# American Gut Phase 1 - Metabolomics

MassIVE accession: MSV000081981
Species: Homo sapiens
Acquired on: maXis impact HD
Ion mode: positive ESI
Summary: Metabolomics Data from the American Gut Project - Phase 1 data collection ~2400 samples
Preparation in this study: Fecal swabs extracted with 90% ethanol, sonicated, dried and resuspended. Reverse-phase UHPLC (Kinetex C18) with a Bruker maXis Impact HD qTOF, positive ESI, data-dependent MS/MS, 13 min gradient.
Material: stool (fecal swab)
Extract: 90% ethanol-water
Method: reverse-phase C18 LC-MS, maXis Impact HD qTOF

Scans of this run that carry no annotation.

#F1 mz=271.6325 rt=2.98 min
| m/z | rel. int. |
|---|---|
| 249.1181 | 999 |
| 233.0722 | 437 |
| 227.1047 | 400 |
| 251.0813 | 329 |
| 207.0553 | 316 |
| 189.0439 | 230 |
| 163.0273 | 199 |
| 161.0673 | 192 |
| 205.0922 | 191 |
| 145.0181 | 175 |
| 183.0788 | 171 |
| 196.0878 | 133 |
| 174.0729 | 122 |
| 139.0522 | 116 |
| 218.1001 | 89 |
| 240.1167 | 73 |
| 181.0398 | 71 |
| 89.0622 | 46 |
| 234.0738 | 42 |
| 259.0839 | 40 |
| 225.0643 | 33 |

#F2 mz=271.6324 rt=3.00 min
| m/z | rel. int. |
|---|---|
| 249.1184 | 999 |
| 233.0701 | 382 |
| 207.0545 | 341 |
| 227.1065 | 329 |
| 163.0291 | 324 |
| 251.0801 | 321 |
| 161.0665 | 318 |
| 189.0421 | 288 |
| 183.0785 | 209 |
| 145.0190 | 193 |
| 205.0910 | 165 |
| 174.0737 | 133 |
| 196.0827 | 88 |
| 89.0584 | 84 |
| 218.0990 | 80 |
| 187.0303 | 64 |
| 259.0855 | 59 |
| 139.0524 | 58 |
| 181.0361 | 54 |
| 240.1156 | 43 |
| 225.0670 | 42 |
| 119.0033 | 41 |
| 152.0612 | 41 |
| 143.0054 | 38 |
| 148.0571 | 37 |
| 208.0555 | 36 |
| 234.0685 | 35 |
| 197.0869 | 34 |

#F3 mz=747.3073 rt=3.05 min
| m/z | rel. int. |
|---|---|
| 165.0640 | 999 |
| 385.1492 | 774 |
| 243.0746 | 477 |
| 747.3069 | 191 |
| 386.1523 | 162 |
| 166.0667 | 112 |
| 143.0823 | 84 |
| 171.0617 | 81 |
| 272.0992 | 58 |
| 244.0780 | 52 |
| 233.0954 | 31 |
| 387.1576 | 26 |
| 162.0576 | 20 |

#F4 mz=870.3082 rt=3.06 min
| m/z | rel. int. |
|---|---|
| 508.1497 | 999 |
| 350.1176 | 512 |
| 509.1532 | 264 |
| 160.0433 | 263 |
| 143.0821 | 182 |
| 394.1065 | 165 |
| 174.0592 | 144 |
| 333.0904 | 116 |
| 363.1678 | 94 |
| 351.1204 | 91 |
| 510.1521 | 86 |
| 464.1605 | 73 |
| 870.3069 | 62 |
| 115.0506 | 59 |
| 218.0932 | 53 |
| 304.1133 | 49 |
| 395.1090 | 40 |
| 349.1122 | 38 |
| 128.0527 | 38 |
| 235.0728 | 35 |
| 246.0877 | 34 |
| 259.0707 | 31 |
| 132.0446 | 29 |
| 352.1171 | 24 |
| 376.0988 | 23 |
| 201.0669 | 22 |
| 364.1700 | 22 |
| 307.1112 | 22 |
| 490.1402 | 21 |

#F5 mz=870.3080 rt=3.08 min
| m/z | rel. int. |
|---|---|
| 508.1500 | 999 |
| 350.1174 | 660 |
| 509.1529 | 305 |
| 160.0432 | 232 |
| 394.1080 | 206 |
| 143.0820 | 191 |
| 174.0587 | 147 |
| 333.0914 | 119 |
| 351.1191 | 115 |
| 363.1676 | 104 |
| 464.1591 | 95 |
| 115.0508 | 84 |
| 510.1479 | 83 |
| 218.0931 | 67 |
| 395.1122 | 55 |
| 870.3062 | 51 |
| 304.1121 | 47 |
| 128.0540 | 43 |
| 307.1095 | 38 |
| 235.0724 | 38 |
| 352.1176 | 37 |
| 349.1161 | 34 |
| 246.0869 | 31 |
| 221.0946 | 29 |
| 334.0920 | 27 |
| 376.0977 | 26 |
| 147.0928 | 23 |
| 132.0470 | 21 |
| 144.0849 | 21 |
| 465.1648 | 20 |
| 490.1406 | 20 |
| 364.1665 | 20 |
| 201.0684 | 20 |

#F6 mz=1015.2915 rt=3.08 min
| m/z | rel. int. |
|---|---|
| 350.1178 | 999 |
| 464.1600 | 559 |
| 508.1505 | 400 |
| 351.1195 | 272 |
| 174.0593 | 227 |
| 465.1621 | 203 |
| 160.0448 | 147 |
| 394.1065 | 134 |
| 509.1543 | 129 |
| 466.1624 | 110 |
| 304.1118 | 98 |
| 352.1184 | 98 |
| 333.0891 | 74 |
| 547.3354 | 65 |
| 218.0932 | 62 |
| 548.3375 | 59 |
| 115.0498 | 57 |
| 189.0688 | 33 |
| 307.1124 | 33 |
| 133.0856 | 32 |
| 128.0538 | 31 |
| 175.0903 | 31 |
| 159.0747 | 28 |
| 235.0708 | 28 |
| 395.1063 | 28 |
| 510.1486 | 27 |
| 246.0847 | 24 |
| 305.1126 | 23 |
| 132.0448 | 22 |
| 259.0721 | 22 |
| 971.3141 | 21 |
| 175.0639 | 20 |

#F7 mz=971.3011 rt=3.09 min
| m/z | rel. int. |
|---|---|
| 350.1175 | 999 |
| 464.1600 | 802 |
| 174.0582 | 206 |
| 465.1632 | 183 |
| 351.1182 | 179 |
| 304.1120 | 87 |
| 508.1809 | 80 |
| 352.1160 | 71 |
| 466.1572 | 63 |
| 508.1584 | 62 |
| 394.1082 | 45 |
| 218.0904 | 43 |
| 128.0528 | 41 |
| 160.0428 | 30 |
| 307.1104 | 30 |
| 115.0528 | 29 |
| 159.0775 | 28 |
| 971.2998 | 24 |

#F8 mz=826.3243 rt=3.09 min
| m/z | rel. int. |
|---|---|
| 464.1601 | 999 |
| 350.1176 | 839 |
| 351.1201 | 249 |
| 465.1620 | 237 |
| 174.0590 | 193 |
| 466.1596 | 87 |
| 304.1133 | 62 |
| 352.1173 | 59 |
| 218.0928 | 51 |
| 128.0527 | 47 |
| 307.1122 | 36 |
| 115.0536 | 32 |
| 508.1494 | 32 |
| 132.0828 | 29 |
| 826.3281 | 20 |

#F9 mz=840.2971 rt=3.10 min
| m/z | rel. int. |
|---|---|
| 464.1593 | 999 |
| 350.1169 | 978 |
| 465.1630 | 249 |
| 174.0596 | 175 |
| 351.1197 | 167 |
| 304.1117 | 97 |
| 218.0916 | 92 |
| 466.1596 | 78 |
| 352.1145 | 52 |
| 128.0524 | 45 |
| 307.1125 | 44 |
| 132.0806 | 33 |
| 175.0871 | 28 |
| 189.0690 | 28 |
| 115.0517 | 27 |
| 175.0653 | 25 |
| 261.1052 | 24 |
| 147.0933 | 22 |

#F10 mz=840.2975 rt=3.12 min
| m/z | rel. int. |
|---|---|
| 350.1177 | 999 |
| 464.1604 | 942 |
| 465.1632 | 221 |
| 351.1195 | 194 |
| 174.0587 | 169 |
| 218.0932 | 83 |
| 304.1129 | 67 |
| 466.1612 | 63 |
| 128.0531 | 61 |
| 352.1169 | 55 |
| 307.1131 | 44 |
| 305.1140 | 23 |
| 840.3007 | 21 |
| 115.0503 | 20 |
| 261.1034 | 20 |

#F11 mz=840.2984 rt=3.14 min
| m/z | rel. int. |
|---|---|
| 464.1595 | 999 |
| 350.1178 | 811 |
| 465.1643 | 260 |
| 351.1213 | 150 |
| 174.0594 | 148 |
| 466.1647 | 112 |
| 352.1160 | 59 |
| 218.0935 | 57 |
| 304.1099 | 45 |
| 128.0550 | 44 |
| 307.1151 | 40 |
| 134.0609 | 36 |
| 147.0907 | 36 |
| 175.0900 | 30 |
| 175.0583 | 24 |
| 465.1113 | 24 |
| 132.0786 | 21 |

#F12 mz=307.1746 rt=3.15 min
| m/z | rel. int. |
|---|---|
| 89.0606 | 999 |
| 144.0771 | 606 |
| 133.0852 | 512 |
| 307.1708 | 477 |
| 166.0887 | 420 |
| 136.0739 | 126 |
| 131.0668 | 123 |
| 193.0651 | 107 |
| 138.0907 | 101 |
| 164.0713 | 90 |
| 210.1159 | 87 |
| 151.0809 | 86 |
| 221.1429 | 84 |
| 188.1006 | 76 |
| 263.1090 | 76 |
| 139.0964 | 74 |
| 177.1112 | 71 |
| 122.0631 | 66 |
| 163.0283 | 66 |
| 261.1191 | 66 |
| 289.1507 | 60 |
| 132.0898 | 59 |
| 173.0728 | 54 |
| 225.0864 | 53 |
| 256.1081 | 50 |
| 87.0439 | 49 |
| 221.0821 | 46 |

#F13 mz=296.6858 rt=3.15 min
| m/z | rel. int. |
|---|---|
| 89.0603 | 999 |
| 133.0867 | 880 |
| 177.1113 | 361 |
| 124.0818 | 273 |
| 155.1003 | 194 |
| 102.0678 | 174 |
| 80.0549 | 158 |
| 146.0951 | 129 |
| 221.1363 | 109 |
| 134.0896 | 60 |
| 90.0633 | 52 |
| 111.0721 | 52 |
| 168.1070 | 49 |
| 87.0433 | 47 |
| 199.1321 | 31 |
| 265.1657 | 30 |
| 142.0929 | 28 |
| 131.0684 | 27 |
| 178.1134 | 21 |
| 164.1059 | 21 |

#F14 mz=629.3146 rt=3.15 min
| m/z | rel. int. |
|---|---|
| 629.3142 | 999 |
| 627.3159 | 165 |
| 569.3157 | 30 |
| 315.6574 | 17 |
| 315.1570 | 12 |
| 570.3206 | 11 |
| 350.1197 | 8 |
| 325.0847 | 8 |
| 627.2562 | 8 |
| 333.0889 | 8 |
| 323.1083 | 7 |
| 248.1487 | 6 |
| 232.0991 | 6 |
| 571.2005 | 6 |
| 622.0373 | 6 |
| 492.2181 | 6 |
| 239.7677 | 5 |
| 273.0832 | 5 |
| 456.1646 | 5 |
| 281.2324 | 5 |
| 416.1981 | 5 |

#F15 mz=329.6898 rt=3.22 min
| m/z | rel. int. |
|---|---|
| 89.0603 | 999 |
| 144.0782 | 666 |
| 133.0857 | 597 |
| 188.1040 | 511 |
| 166.0909 | 505 |
| 177.1122 | 250 |
| 221.1389 | 150 |
| 210.1165 | 85 |
| 232.1327 | 84 |
| 122.0648 | 80 |
| 309.1913 | 50 |
| 90.0633 | 49 |
| 175.0965 | 49 |
| 134.0895 | 49 |
| 160.0422 | 47 |
| 187.0667 | 47 |
| 107.0688 | 44 |
| 265.1661 | 44 |
| 115.0506 | 41 |
| 199.0963 | 40 |
| 178.1169 | 38 |
| 168.0521 | 35 |
| 133.0603 | 32 |
| 203.0806 | 29 |
| 217.1128 | 29 |
| 117.0928 | 27 |
| 181.0251 | 26 |
| 189.1137 | 26 |
| 135.0990 | 24 |

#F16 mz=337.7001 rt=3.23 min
| m/z | rel. int. |
|---|---|
| 89.0600 | 999 |
| 166.0905 | 621 |
| 188.1042 | 365 |
| 144.0784 | 364 |
| 133.0867 | 333 |
| 177.1125 | 329 |
| 233.0687 | 283 |
| 315.1587 | 258 |
| 329.1899 | 230 |
| 207.0578 | 221 |
| 277.0953 | 200 |
| 251.0804 | 184 |
| 189.0444 | 154 |
| 218.1023 | 125 |
| 321.1201 | 121 |
| 315.6594 | 119 |
| 210.1201 | 109 |
| 262.1264 | 106 |
| 183.0762 | 97 |
| 161.0643 | 95 |
| 232.1281 | 92 |
| 240.1137 | 87 |
| 196.0866 | 84 |
| 163.0303 | 81 |
| 293.1421 | 69 |
| 134.0874 | 67 |
| 145.0185 | 64 |
| 249.1202 | 64 |
| 208.0601 | 63 |
| 329.6927 | 59 |
| 205.0894 | 58 |
| 259.0865 | 58 |

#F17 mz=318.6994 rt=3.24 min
| m/z | rel. int. |
|---|---|
| 89.0605 | 999 |
| 133.0854 | 759 |
| 155.0997 | 329 |
| 80.0554 | 278 |
| 177.1119 | 246 |
| 102.0677 | 231 |
| 124.0804 | 201 |
| 146.0945 | 113 |
| 87.0456 | 67 |
| 221.1389 | 65 |
| 265.1659 | 48 |
| 111.0754 | 38 |
| 199.1252 | 38 |
| 134.0904 | 37 |
| 168.1082 | 30 |
| 164.1065 | 29 |
| 90.0622 | 23 |
| 133.0612 | 22 |
| 283.1858 | 22 |
| 246.1390 | 21 |

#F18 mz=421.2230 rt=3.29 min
| m/z | rel. int. |
|---|---|
| 421.2248 | 999 |
| 418.7135 | 169 |
| 410.7355 | 105 |
| 133.0835 | 70 |
| 89.0603 | 68 |
| 419.2182 | 68 |
| 143.0828 | 67 |
| 388.7245 | 51 |
| 405.2085 | 47 |
| 419.7175 | 44 |
| 393.2071 | 42 |
| 217.1083 | 40 |
| 134.0944 | 32 |
| 216.1203 | 31 |
| 361.1819 | 30 |
| 295.0277 | 29 |
| 406.2449 | 27 |
| 101.0630 | 26 |
| 233.1063 | 26 |
| 261.1303 | 26 |
| 292.1633 | 26 |
| 154.9958 | 25 |
| 163.0516 | 25 |
| 403.0251 | 25 |
| 169.9791 | 24 |
| 252.0955 | 24 |
| 269.1469 | 24 |
| 275.1570 | 24 |
| 411.2310 | 24 |
| 203.1116 | 23 |
| 297.0648 | 23 |
| 349.6823 | 23 |
| 181.0931 | 22 |
| 356.1054 | 22 |
| 396.7105 | 22 |
| 418.8865 | 22 |

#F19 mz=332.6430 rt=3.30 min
| m/z | rel. int. |
|---|---|
| 143.0809 | 999 |
| 160.0428 | 850 |
| 84.0827 | 409 |
| 147.1151 | 239 |
| 301.1300 | 231 |
| 132.0433 | 191 |
| 130.0901 | 163 |
| 259.0723 | 126 |
| 146.0602 | 115 |
| 288.1320 | 115 |
| 294.7160 | 113 |
| 110.0072 | 107 |
| 166.0848 | 107 |
| 107.0722 | 102 |
| 173.0692 | 100 |
| 115.0552 | 97 |
| 144.0886 | 97 |
| 300.0722 | 97 |
| 268.0757 | 89 |
| 155.0842 | 84 |
| 151.0898 | 81 |
| 202.0103 | 81 |
| 158.1091 | 76 |
| 221.1406 | 76 |
| 287.1420 | 76 |
| 273.1451 | 73 |
| 114.0395 | 71 |
| 230.0835 | 68 |
| 237.0863 | 68 |
| 161.0446 | 66 |
| 329.0337 | 66 |
| 102.0688 | 63 |
| 142.9436 | 63 |
| 189.0759 | 63 |
| 217.0532 | 63 |
| 300.1288 | 63 |

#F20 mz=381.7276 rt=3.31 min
| m/z | rel. int. |
|---|---|
| 89.0606 | 999 |
| 133.0858 | 833 |
| 166.0912 | 539 |
| 373.2137 | 484 |
| 188.1032 | 391 |
| 144.0778 | 380 |
| 210.1184 | 285 |
| 177.1120 | 263 |
| 232.1314 | 249 |
| 362.2245 | 143 |
| 373.7151 | 131 |
| 221.1375 | 95 |
| 207.0559 | 83 |
| 359.1839 | 80 |
| 254.1437 | 77 |
| 276.1565 | 75 |
| 134.0904 | 63 |
| 199.1232 | 62 |
| 374.2235 | 57 |
| 165.0622 | 54 |
| 196.0882 | 54 |
| 277.0957 | 54 |
| 363.2273 | 52 |
| 218.1009 | 50 |
| 189.0435 | 49 |
| 87.0443 | 47 |
| 365.1470 | 47 |
| 359.6879 | 43 |
| 102.0686 | 42 |
| 265.1631 | 41 |
| 233.0726 | 37 |
| 362.7296 | 32 |

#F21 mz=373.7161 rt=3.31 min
| m/z | rel. int. |
|---|---|
| 89.0604 | 999 |
| 133.0867 | 627 |
| 144.0773 | 548 |
| 166.0908 | 467 |
| 177.1126 | 310 |
| 188.1050 | 287 |
| 210.1171 | 168 |
| 221.1386 | 105 |
| 253.0800 | 99 |
| 232.1281 | 74 |
| 87.0455 | 54 |
| 107.0689 | 50 |
| 175.0950 | 47 |
| 265.1655 | 47 |
| 155.0996 | 41 |
| 134.0897 | 41 |
| 222.1449 | 37 |
| 372.1351 | 35 |
| 261.1358 | 34 |
| 146.0817 | 34 |
| 90.0600 | 33 |
| 217.1103 | 32 |
| 203.0785 | 30 |
| 283.1754 | 30 |
| 102.0690 | 28 |
| 254.1496 | 28 |
| 174.0674 | 27 |
| 222.1109 | 27 |
| 355.9550 | 26 |
| 103.0413 | 25 |
| 173.0825 | 25 |
| 254.0806 | 23 |

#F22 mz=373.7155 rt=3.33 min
| m/z | rel. int. |
|---|---|
| 89.0608 | 999 |
| 133.0864 | 809 |
| 144.0779 | 680 |
| 166.0908 | 625 |
| 188.1042 | 383 |
| 177.1126 | 309 |
| 210.1198 | 145 |
| 253.0767 | 106 |
| 221.1378 | 95 |
| 232.1289 | 88 |
| 134.0901 | 86 |
| 178.1171 | 73 |
| 217.1088 | 55 |
| 107.0714 | 50 |
| 90.0645 | 47 |
| 103.0397 | 47 |
| 102.0683 | 47 |
| 80.0552 | 44 |
| 372.1375 | 44 |
| 283.1774 | 43 |
| 87.0458 | 34 |
| 221.1124 | 33 |
| 135.0992 | 30 |
| 222.1410 | 30 |
| 131.0689 | 29 |
| 155.1012 | 25 |
| 331.1741 | 25 |
| 103.0738 | 25 |
| 243.1192 | 25 |
| 373.7166 | 24 |
| 124.0842 | 23 |

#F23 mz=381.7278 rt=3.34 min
| m/z | rel. int. |
|---|---|
| 89.0606 | 999 |
| 133.0861 | 782 |
| 166.0907 | 584 |
| 373.2158 | 564 |
| 188.1045 | 529 |
| 144.0780 | 352 |
| 210.1189 | 321 |
| 177.1112 | 290 |
| 232.1291 | 279 |
| 373.7170 | 222 |
| 362.2239 | 169 |
| 254.1430 | 145 |
| 362.7232 | 98 |
| 221.1420 | 87 |
| 87.0458 | 84 |
| 276.1588 | 80 |
| 374.2183 | 79 |
| 265.1660 | 72 |
| 233.0706 | 66 |
| 351.1980 | 57 |
| 199.1258 | 56 |
| 134.0892 | 49 |
| 207.0554 | 48 |
| 124.0833 | 46 |
| 371.2393 | 46 |
| 143.0816 | 44 |
| 321.1201 | 43 |
| 359.1837 | 43 |
| 178.1141 | 43 |
| 251.0776 | 42 |
| 222.1410 | 40 |
| 329.1858 | 39 |
| 199.0940 | 38 |
| 298.6803 | 36 |

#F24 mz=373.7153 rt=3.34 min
| m/z | rel. int. |
|---|---|
| 89.0601 | 999 |
| 133.0867 | 744 |
| 166.0915 | 446 |
| 144.0784 | 418 |
| 177.1136 | 322 |
| 188.1029 | 310 |
| 210.1166 | 263 |
| 221.1088 | 134 |
| 221.1380 | 132 |
| 253.0774 | 130 |
| 372.1316 | 122 |
| 143.0819 | 91 |
| 134.0902 | 77 |
| 217.1053 | 68 |
| 175.0949 | 67 |
| 254.0805 | 52 |
| 166.0686 | 51 |
| 91.0647 | 49 |
| 232.1261 | 47 |
| 265.1665 | 47 |
| 90.0630 | 46 |
| 283.1747 | 44 |
| 287.1444 | 44 |
| 87.0456 | 40 |
| 146.0808 | 40 |
| 184.8899 | 38 |
| 115.0777 | 35 |
| 128.0539 | 35 |
| 143.9610 | 30 |
| 179.1120 | 30 |

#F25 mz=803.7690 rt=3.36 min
| m/z | rel. int. |
|---|---|
| 536.1810 | 999 |
| 350.1176 | 961 |
| 143.0820 | 948 |
| 492.1913 | 466 |
| 394.1071 | 316 |
| 160.0434 | 314 |
| 537.1838 | 275 |
| 174.0592 | 239 |
| 351.1193 | 177 |
| 333.0912 | 154 |
| 493.1943 | 127 |
| 538.1810 | 97 |
| 304.1120 | 85 |
| 128.0535 | 80 |
| 395.1096 | 74 |
| 218.0925 | 68 |
| 144.0846 | 67 |
| 377.1470 | 67 |
| 352.1159 | 63 |
| 494.1935 | 48 |
| 274.1186 | 47 |
| 132.0452 | 46 |
| 307.1122 | 41 |
| 259.0708 | 39 |
| 147.0917 | 38 |
| 334.0925 | 37 |
| 132.0817 | 36 |
| 201.0665 | 35 |
| 376.0970 | 33 |
| 115.0509 | 30 |
| 396.1071 | 29 |
| 175.0888 | 26 |
| 261.1075 | 26 |
| 161.0466 | 24 |
| 518.1698 | 24 |
| 235.0738 | 22 |

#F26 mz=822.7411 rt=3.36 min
| m/z | rel. int. |
|---|---|
| 350.1172 | 999 |
| 492.1926 | 699 |
| 143.0823 | 652 |
| 536.1801 | 514 |
| 530.1403 | 432 |
| 415.0938 | 362 |
| 174.0595 | 318 |
| 672.2141 | 257 |
| 456.1214 | 241 |
| 298.0731 | 237 |
| 199.0413 | 216 |
| 394.1100 | 215 |
| 280.0624 | 181 |
| 160.0438 | 175 |
| 673.2173 | 161 |
| 351.1171 | 153 |
| 493.1982 | 148 |
| 557.1657 | 139 |
| 218.0928 | 136 |
| 171.0617 | 125 |
| 217.0496 | 116 |
| 537.1844 | 114 |
| 333.0917 | 109 |
| 511.1628 | 99 |
| 511.6703 | 97 |
| 304.1064 | 91 |
| 183.0424 | 86 |
| 272.0910 | 86 |
| 201.0549 | 85 |
| 254.0798 | 85 |
| 242.0488 | 81 |
| 531.1443 | 80 |
| 132.0800 | 79 |
| 389.1117 | 79 |
| 181.0298 | 75 |
| 147.0920 | 74 |

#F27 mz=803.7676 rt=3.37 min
| m/z | rel. int. |
|---|---|
| 350.1176 | 999 |
| 536.1807 | 968 |
| 143.0822 | 920 |
| 492.1910 | 444 |
| 537.1831 | 315 |
| 160.0432 | 300 |
| 394.1069 | 296 |
| 174.0592 | 243 |
| 351.1196 | 163 |
| 493.1953 | 152 |
| 333.0910 | 139 |
| 538.1831 | 112 |
| 128.0535 | 88 |
| 144.0855 | 74 |
| 395.1121 | 71 |
| 377.1462 | 67 |
| 218.0928 | 66 |
| 304.1123 | 62 |
| 352.1169 | 58 |
| 494.1914 | 50 |
| 376.0994 | 45 |
| 274.1199 | 44 |
| 115.0518 | 43 |
| 132.0454 | 43 |
| 518.1736 | 36 |
| 161.0457 | 33 |
| 259.0715 | 31 |
| 307.1119 | 31 |
| 201.0675 | 30 |
| 132.0813 | 24 |
| 147.0916 | 24 |
| 396.1052 | 24 |
| 539.1824 | 22 |
| 175.0633 | 22 |
| 334.0936 | 21 |
| 235.0734 | 20 |

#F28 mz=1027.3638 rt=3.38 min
| m/z | rel. int. |
|---|---|
| 350.1177 | 999 |
| 492.1916 | 865 |
| 143.0820 | 284 |
| 493.1942 | 226 |
| 351.1195 | 192 |
| 174.0585 | 179 |
| 494.1908 | 79 |
| 304.1131 | 70 |
| 536.1821 | 60 |
| 352.1160 | 59 |
| 218.0934 | 55 |
| 1027.3613 | 44 |
| 128.0536 | 31 |
| 983.3759 | 30 |
| 307.1103 | 27 |
| 160.0426 | 27 |
| 144.0843 | 24 |
| 394.1069 | 21 |
| 175.0871 | 20 |

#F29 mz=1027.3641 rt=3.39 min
| m/z | rel. int. |
|---|---|
| 350.1175 | 999 |
| 492.1914 | 909 |
| 143.0819 | 272 |
| 493.1945 | 227 |
| 351.1200 | 182 |
| 174.0591 | 153 |
| 536.1826 | 78 |
| 494.1930 | 76 |
| 304.1118 | 59 |
| 352.1162 | 57 |
| 1027.3646 | 56 |
| 218.0935 | 46 |
| 983.3756 | 34 |
| 394.1063 | 29 |
| 307.1112 | 28 |
| 160.0437 | 27 |
| 537.1846 | 22 |
| 144.0851 | 22 |
| 175.0866 | 21 |

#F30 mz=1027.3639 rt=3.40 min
| m/z | rel. int. |
|---|---|
| 350.1178 | 999 |
| 492.1915 | 953 |
| 143.0822 | 281 |
| 493.1949 | 222 |
| 351.1203 | 188 |
| 174.0594 | 167 |
| 536.1826 | 109 |
| 304.1124 | 76 |
| 218.0929 | 68 |
| 494.1920 | 64 |
| 352.1161 | 61 |
| 1027.3647 | 58 |
| 394.1064 | 37 |
| 983.3730 | 31 |
| 307.1134 | 29 |
| 128.0533 | 27 |
| 984.3832 | 25 |
| 537.1846 | 23 |
| 530.1392 | 22 |

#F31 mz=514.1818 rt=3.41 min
| m/z | rel. int. |
|---|---|
| 350.1174 | 999 |
| 143.0822 | 946 |
| 492.1918 | 439 |
| 174.0590 | 248 |
| 351.1206 | 222 |
| 160.0434 | 185 |
| 394.1069 | 173 |
| 165.0641 | 136 |
| 493.1940 | 124 |
| 128.0537 | 105 |
| 218.0930 | 86 |
| 352.1180 | 73 |
| 304.1105 | 71 |
| 144.0851 | 70 |
| 147.0925 | 66 |
| 132.0813 | 64 |
| 333.0918 | 60 |
| 115.0506 | 53 |
| 132.0446 | 50 |
| 377.1461 | 41 |
| 372.0977 | 38 |
| 494.1907 | 37 |
| 307.1123 | 34 |
| 175.0630 | 32 |
| 395.1106 | 30 |
| 175.0886 | 30 |
| 294.1240 | 27 |
| 274.1203 | 26 |
| 259.0725 | 26 |

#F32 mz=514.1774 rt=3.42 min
| m/z | rel. int. |
|---|---|
| 350.1174 | 999 |
| 143.0820 | 937 |
| 492.1910 | 351 |
| 165.0637 | 278 |
| 174.0587 | 219 |
| 351.1208 | 178 |
| 160.0434 | 152 |
| 394.1075 | 138 |
| 128.0535 | 115 |
| 372.0982 | 113 |
| 493.1938 | 107 |
| 304.1112 | 72 |
| 352.1168 | 69 |
| 218.0934 | 68 |
| 132.0814 | 68 |
| 294.1224 | 62 |
| 337.1123 | 60 |
| 333.0898 | 56 |
| 147.0923 | 41 |
| 175.0631 | 40 |
| 514.1761 | 38 |
| 298.0707 | 36 |
| 132.0455 | 36 |
| 494.1916 | 35 |
| 395.1126 | 34 |
| 115.0518 | 34 |
| 377.1509 | 33 |
| 171.0589 | 33 |
| 307.1144 | 31 |
| 274.1194 | 30 |
| 144.0850 | 30 |
| 217.0494 | 29 |
| 373.1023 | 26 |
| 166.0679 | 24 |
| 199.0378 | 22 |
| 175.0854 | 22 |

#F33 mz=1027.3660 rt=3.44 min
| m/z | rel. int. |
|---|---|
| 492.1912 | 999 |
| 350.1177 | 722 |
| 536.1816 | 311 |
| 493.1938 | 255 |
| 143.0822 | 235 |
| 351.1203 | 139 |
| 174.0585 | 114 |
| 1027.3641 | 107 |
| 537.1841 | 98 |
| 494.1920 | 83 |
| 352.1146 | 46 |
| 394.1074 | 43 |
| 304.1118 | 43 |
| 983.3749 | 39 |
| 333.0922 | 31 |
| 160.0430 | 30 |
| 218.0927 | 28 |
| 538.1841 | 26 |
| 144.0844 | 24 |
| 984.3791 | 21 |

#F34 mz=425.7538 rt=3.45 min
| m/z | rel. int. |
|---|---|
| 89.0606 | 999 |
| 133.0855 | 428 |
| 417.2408 | 322 |
| 177.1113 | 313 |
| 221.1403 | 284 |
| 188.1039 | 248 |
| 254.1421 | 185 |
| 406.7544 | 176 |
| 166.0900 | 170 |
| 265.1631 | 154 |
| 175.0955 | 146 |
| 210.1161 | 146 |
| 102.0680 | 133 |
| 174.0728 | 130 |
| 232.1243 | 120 |
| 131.0689 | 119 |
| 298.6815 | 115 |
| 243.1528 | 106 |
| 241.0778 | 102 |
| 261.1252 | 95 |
| 211.1189 | 91 |
| 143.0825 | 83 |
| 205.2025 | 83 |
| 407.7523 | 80 |
| 178.1119 | 78 |
| 274.1553 | 78 |
| 331.1686 | 78 |
| 146.0979 | 69 |
| 406.2548 | 67 |
| 144.0808 | 65 |
| 407.2522 | 63 |
| 276.1563 | 59 |

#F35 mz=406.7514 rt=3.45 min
| m/z | rel. int. |
|---|---|
| 89.0607 | 999 |
| 133.0871 | 949 |
| 177.1131 | 698 |
| 155.0981 | 270 |
| 221.1375 | 269 |
| 199.1247 | 254 |
| 80.0540 | 251 |
| 124.0811 | 231 |
| 111.0742 | 215 |
| 174.0583 | 182 |
| 143.0817 | 147 |
| 168.1082 | 143 |
| 265.1628 | 115 |
| 146.0909 | 114 |
| 178.1175 | 92 |
| 243.1570 | 91 |
| 134.0940 | 81 |
| 115.9576 | 79 |
| 267.0766 | 62 |
| 89.0164 | 60 |
| 142.0891 | 60 |
| 102.0652 | 54 |
| 268.0738 | 53 |
| 333.1648 | 52 |
| 129.0591 | 49 |
| 159.1093 | 47 |
| 234.9756 | 47 |
| 193.0507 | 46 |
| 200.1372 | 46 |
| 163.1223 | 45 |
| 87.0429 | 43 |
| 404.6803 | 43 |
| 120.0762 | 42 |
| 133.1540 | 42 |
| 164.9828 | 42 |
| 102.0576 | 41 |

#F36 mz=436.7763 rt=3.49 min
| m/z | rel. int. |
|---|---|
| 89.0606 | 999 |
| 133.0858 | 999 |
| 177.1143 | 679 |
| 166.0897 | 301 |
| 221.1396 | 283 |
| 188.1034 | 271 |
| 144.0780 | 250 |
| 155.1003 | 224 |
| 124.0785 | 208 |
| 199.1253 | 160 |
| 435.2245 | 129 |
| 243.1498 | 127 |
| 232.1324 | 126 |
| 428.2592 | 117 |
| 265.1617 | 99 |
| 428.7616 | 83 |
| 210.1184 | 77 |
| 353.2213 | 74 |
| 80.0553 | 73 |
| 103.0390 | 73 |
| 436.7731 | 72 |
| 195.1231 | 71 |
| 134.0906 | 67 |
| 111.0752 | 61 |
| 222.1457 | 59 |
| 397.2437 | 58 |
| 131.0721 | 57 |
| 266.1722 | 56 |
| 102.0690 | 53 |
| 168.1094 | 44 |
| 175.0983 | 44 |
| 146.0945 | 41 |
| 164.1054 | 41 |
| 426.7572 | 41 |
| 230.1571 | 40 |
| 276.1560 | 40 |

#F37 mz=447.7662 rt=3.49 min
| m/z | rel. int. |
|---|---|
| 89.0601 | 999 |
| 133.0877 | 542 |
| 188.1037 | 429 |
| 439.2535 | 375 |
| 232.1293 | 347 |
| 177.1140 | 312 |
| 439.7587 | 310 |
| 221.1401 | 273 |
| 144.0774 | 232 |
| 166.0922 | 219 |
| 254.1460 | 218 |
| 210.1194 | 201 |
| 428.2567 | 143 |
| 155.1023 | 129 |
| 301.1541 | 121 |
| 437.2798 | 118 |
| 199.1279 | 95 |
| 276.1544 | 80 |
| 230.1503 | 68 |
| 436.7795 | 67 |
| 102.0696 | 59 |
| 159.0643 | 58 |
| 218.1001 | 58 |
| 296.2034 | 56 |
| 425.2240 | 56 |
| 446.1613 | 55 |
| 309.6681 | 54 |
| 163.0297 | 52 |
| 251.7319 | 50 |
| 175.0984 | 49 |
| 429.7779 | 49 |
| 445.2772 | 49 |

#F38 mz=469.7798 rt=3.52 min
| m/z | rel. int. |
|---|---|
| 89.0606 | 999 |
| 133.0855 | 992 |
| 461.2633 | 659 |
| 177.1136 | 601 |
| 188.1034 | 509 |
| 469.7862 | 435 |
| 461.7710 | 420 |
| 210.1184 | 324 |
| 144.0762 | 295 |
| 458.7897 | 292 |
| 166.0912 | 274 |
| 254.1442 | 233 |
| 462.2702 | 201 |
| 232.1328 | 192 |
| 198.0585 | 180 |
| 207.0538 | 160 |
| 450.2773 | 139 |
| 265.1550 | 132 |
| 199.1266 | 130 |
| 320.6879 | 119 |
| 189.0406 | 117 |
| 243.1471 | 117 |
| 276.1581 | 117 |
| 80.0565 | 114 |
| 221.1372 | 110 |
| 315.1512 | 96 |
| 127.1160 | 92 |
| 429.7785 | 91 |
| 459.2920 | 87 |
| 199.0593 | 85 |
| 295.7068 | 85 |
| 283.1797 | 84 |
| 134.0863 | 78 |
| 307.1804 | 76 |
| 124.0777 | 75 |
| 160.0372 | 75 |

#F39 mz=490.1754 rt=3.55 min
| m/z | rel. int. |
|---|---|
| 350.1168 | 999 |
| 174.0584 | 215 |
| 490.1763 | 187 |
| 351.1217 | 158 |
| 128.0538 | 123 |
| 143.0819 | 113 |
| 141.0643 | 99 |
| 304.1118 | 90 |
| 218.0917 | 69 |
| 132.0809 | 66 |
| 133.0851 | 61 |
| 147.0917 | 54 |
| 166.0899 | 51 |
| 483.2833 | 49 |
| 352.1192 | 46 |
| 89.0603 | 43 |
| 144.0783 | 43 |
| 113.0728 | 41 |
| 160.0417 | 39 |
| 483.7832 | 38 |
| 132.0433 | 33 |
| 307.1112 | 29 |
| 177.1129 | 29 |
| 276.1564 | 28 |
| 210.1176 | 27 |
| 221.1381 | 25 |
| 232.1281 | 23 |
| 175.0580 | 22 |
| 188.1028 | 21 |
| 472.2848 | 20 |

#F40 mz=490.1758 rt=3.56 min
| m/z | rel. int. |
|---|---|
| 350.1171 | 999 |
| 351.1187 | 205 |
| 490.1753 | 191 |
| 174.0589 | 177 |
| 141.0667 | 89 |
| 128.0533 | 79 |
| 218.0938 | 60 |
| 133.0853 | 53 |
| 352.1171 | 52 |
| 304.1119 | 47 |
| 147.0922 | 43 |
| 143.0823 | 42 |
| 89.0601 | 41 |
| 132.0812 | 38 |
| 307.1097 | 30 |
| 113.0715 | 28 |
| 483.2783 | 28 |
| 483.7781 | 21 |
